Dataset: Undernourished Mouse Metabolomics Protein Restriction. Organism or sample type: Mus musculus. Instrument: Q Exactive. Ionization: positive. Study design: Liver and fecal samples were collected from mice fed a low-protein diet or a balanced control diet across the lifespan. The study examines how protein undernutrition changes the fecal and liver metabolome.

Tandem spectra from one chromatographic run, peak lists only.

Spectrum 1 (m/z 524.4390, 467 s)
BEGIN PEAKS
  69.0710 : 15
  81.0713 : 15
  86.0977 : 11
  95.0869 : 15
  104.1087 : 23
  149.0983 : 15
  165.0935 : 100
  184.0761 : 12
  425.3478 : 19
  443.3598 : 27
END PEAKS

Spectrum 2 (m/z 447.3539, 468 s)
BEGIN PEAKS
  69.0711 : 11
  81.0712 : 21
  95.0870 : 21
  123.0823 : 11
  135.0827 : 11
  149.0984 : 83
  151.0777 : 100
  177.0937 : 31
  191.1094 : 41
  205.1256 : 18
END PEAKS

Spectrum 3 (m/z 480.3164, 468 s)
BEGIN PEAKS
  55.0553 : 20
  62.0611 : 37
  69.0710 : 34
  81.0711 : 29
  83.0868 : 17
  95.0869 : 21
  109.1028 : 15
  149.0983 : 72
  165.0938 : 66
  339.2941 : 100
END PEAKS

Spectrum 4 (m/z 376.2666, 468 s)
BEGIN PEAKS
  95.0870 : 7
  122.0746 : 7
  123.0824 : 9
  150.0699 : 19
  151.0777 : 100
  152.0856 : 6
  187.1148 : 7
  191.1096 : 16
  358.2550 : 13
  376.2661 : 77
END PEAKS

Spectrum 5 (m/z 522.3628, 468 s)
BEGIN PEAKS
  60.0819 : 16
  71.0741 : 5
  86.0977 : 52
  98.9855 : 3
  104.1086 : 100
  125.0019 : 26
  149.0988 : 3
  184.0762 : 93
  504.3496 : 8
  522.3635 : 38
END PEAKS

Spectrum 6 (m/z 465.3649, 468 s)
BEGIN PEAKS
  81.0711 : 11
  95.0870 : 10
  149.0984 : 100
  150.1017 : 13
  151.0776 : 48
  177.0934 : 18
  191.1096 : 23
  205.1255 : 14
  411.3724 : 8
  429.3427 : 8
END PEAKS

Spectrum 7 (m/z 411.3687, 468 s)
BEGIN PEAKS
  55.0553 : 3
  67.0553 : 3
  69.0710 : 7
  81.0711 : 11
  93.0713 : 4
  95.0869 : 10
  109.1028 : 5
  121.1029 : 4
  149.0984 : 100
  411.3686 : 3
END PEAKS

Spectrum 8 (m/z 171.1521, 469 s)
BEGIN PEAKS
  55.0553 : 23
  72.0455 : 100
  83.0868 : 29
  89.0723 : 96
  100.1135 : 5
  115.1388 : 3
  171.1517 : 98
END PEAKS

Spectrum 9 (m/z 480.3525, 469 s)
BEGIN PEAKS
  60.0819 : 20
  71.0740 : 12
  86.0977 : 83
  104.1086 : 99
  125.0018 : 60
  149.0982 : 14
  181.0288 : 15
  184.0760 : 34
  339.2940 : 20
  480.3523 : 100
END PEAKS

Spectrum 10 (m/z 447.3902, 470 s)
BEGIN PEAKS
  69.0710 : 6
  81.0711 : 10
  95.0870 : 14
  109.1030 : 6
  149.0984 : 100
  151.0777 : 52
  177.0936 : 15
  191.1094 : 22
  205.1252 : 10
  411.3698 : 6
END PEAKS

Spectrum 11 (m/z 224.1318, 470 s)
BEGIN PEAKS
  56.9434 : 20
  79.0554 : 24
  93.0714 : 71
  97.9702 : 24
  113.9655 : 86
  121.0667 : 23
  141.9608 : 42
  159.9716 : 46
  165.0572 : 37
  224.1315 : 100
END PEAKS

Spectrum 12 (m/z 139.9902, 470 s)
BEGIN PEAKS
  55.0303 : 9
  55.9388 : 5
  57.9359 : 25
  58.0663 : 73
  69.0711 : 12
  70.0662 : 14
  83.0617 : 27
  116.9736 : 100
  123.0930 : 12
END PEAKS

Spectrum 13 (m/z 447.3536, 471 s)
BEGIN PEAKS
  81.0712 : 10
  95.0869 : 10
  109.1029 : 5
  121.1032 : 5
  149.0984 : 100
  151.0777 : 53
  167.0728 : 6
  177.0938 : 13
  191.1097 : 22
  205.1252 : 10
END PEAKS

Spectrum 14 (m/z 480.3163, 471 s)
BEGIN PEAKS
  60.0819 : 18
  62.0611 : 12
  71.0741 : 14
  86.0977 : 81
  104.1086 : 100
  125.0017 : 48
  149.0983 : 14
  181.0286 : 12
  184.0762 : 31
  339.2936 : 28
END PEAKS

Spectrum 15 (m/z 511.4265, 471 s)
BEGIN PEAKS
  69.0709 : 4
  81.0710 : 5
  95.0873 : 4
  109.1030 : 3
  149.0984 : 100
  150.1018 : 23
  151.0778 : 4
  339.2957 : 4
  411.3679 : 13
  412.3717 : 17
END PEAKS

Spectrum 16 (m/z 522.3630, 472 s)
BEGIN PEAKS
  60.0819 : 12
  71.0740 : 4
  81.0713 : 3
  86.0977 : 48
  104.1086 : 100
  125.0019 : 20
  165.0930 : 3
  184.0761 : 92
  504.3535 : 6
  522.3638 : 37
END PEAKS

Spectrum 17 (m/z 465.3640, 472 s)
BEGIN PEAKS
  81.0712 : 8
  95.0869 : 10
  149.0984 : 57
  150.1013 : 8
  151.0777 : 100
  152.0808 : 8
  177.0938 : 10
  191.1093 : 17
  429.3401 : 7
  465.3623 : 9
END PEAKS

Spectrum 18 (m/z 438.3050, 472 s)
BEGIN PEAKS
  55.0553 : 13
  56.0505 : 8
  67.0553 : 9
  69.0709 : 10
  84.0821 : 30
  155.0129 : 10
  266.2881 : 100
  284.2990 : 46
  420.2928 : 32
  438.3041 : 69
END PEAKS

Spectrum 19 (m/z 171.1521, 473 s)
BEGIN PEAKS
  55.0553 : 26
  72.0455 : 95
  83.0868 : 23
  89.0723 : 86
  90.9302 : 3
  171.1518 : 100
END PEAKS

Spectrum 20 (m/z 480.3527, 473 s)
BEGIN PEAKS
  60.0819 : 14
  71.0740 : 10
  86.0977 : 70
  104.1086 : 90
  125.0018 : 45
  165.0936 : 9
  181.0285 : 12
  184.0762 : 36
  339.2940 : 11
  480.3517 : 100
END PEAKS

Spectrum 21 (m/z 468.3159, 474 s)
BEGIN PEAKS
  57.0710 : 26
  62.0612 : 25
  67.0553 : 7
  69.0710 : 10
  71.0866 : 17
  81.0711 : 8
  83.0867 : 10
  95.0873 : 11
  155.0128 : 9
  327.2944 : 100
END PEAKS

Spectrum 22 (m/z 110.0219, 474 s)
BEGIN PEAKS
  72.9382 : 3
  78.0000 : 22
  80.0510 : 1
  87.0054 : 100
  88.0060 : 2
  88.9560 : 1
  90.9491 : 2
  96.0107 : 4
END PEAKS

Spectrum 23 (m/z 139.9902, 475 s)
BEGIN PEAKS
  55.0301 : 6
  57.9359 : 29
  58.0662 : 66
  69.0708 : 9
  70.0663 : 12
  72.0821 : 6
  75.0229 : 6
  83.0616 : 29
  111.9693 : 7
  116.9737 : 100
END PEAKS

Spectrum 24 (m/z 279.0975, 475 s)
BEGIN PEAKS
  57.0711 : 5
  67.0553 : 10
  81.0710 : 10
  95.0869 : 6
  124.0888 : 7
  149.0256 : 76
  173.0542 : 9
  201.0495 : 31
  219.0601 : 37
  279.0972 : 100
END PEAKS

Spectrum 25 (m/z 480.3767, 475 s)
BEGIN PEAKS
  81.0712 : 18
  86.0978 : 36
  104.1087 : 41
  125.0017 : 19
  151.0775 : 13
  165.0937 : 100
  205.1253 : 13
  339.2954 : 12
  399.2954 : 16
  417.3056 : 42
END PEAKS

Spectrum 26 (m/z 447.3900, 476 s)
BEGIN PEAKS
  67.0553 : 3
  81.0711 : 5
  93.0713 : 4
  95.0870 : 11
  121.1029 : 5
  123.0821 : 8
  149.0984 : 86
  151.0777 : 100
  189.1304 : 4
  191.1095 : 5
END PEAKS

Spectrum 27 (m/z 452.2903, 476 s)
BEGIN PEAKS
  69.0710 : 18
  74.0070 : 37
  81.0710 : 32
  95.0869 : 25
  107.0869 : 22
  120.0133 : 28
  120.9972 : 18
  121.1031 : 19
  162.0245 : 100
  180.0353 : 30
END PEAKS

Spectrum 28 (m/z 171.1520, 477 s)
BEGIN PEAKS
  55.0553 : 21
  72.0455 : 87
  72.0818 : 4
  83.0868 : 27
  89.0723 : 86
  93.9339 : 3
  100.1138 : 3
  111.0932 : 7
  111.9516 : 3
  171.1518 : 100
END PEAKS

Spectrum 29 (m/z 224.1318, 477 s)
BEGIN PEAKS
  56.9433 : 30
  79.0554 : 31
  93.0713 : 88
  97.9702 : 25
  113.9655 : 100
  121.0667 : 28
  141.9609 : 42
  159.9714 : 53
  165.0570 : 43
  224.1313 : 95
END PEAKS

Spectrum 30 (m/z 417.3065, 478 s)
BEGIN PEAKS
  69.0709 : 10
  81.0710 : 18
  95.0871 : 17
  149.0980 : 18
  165.0935 : 100
  177.0936 : 11
  191.1096 : 10
  205.1251 : 13
  399.2946 : 28
  417.3032 : 23
END PEAKS
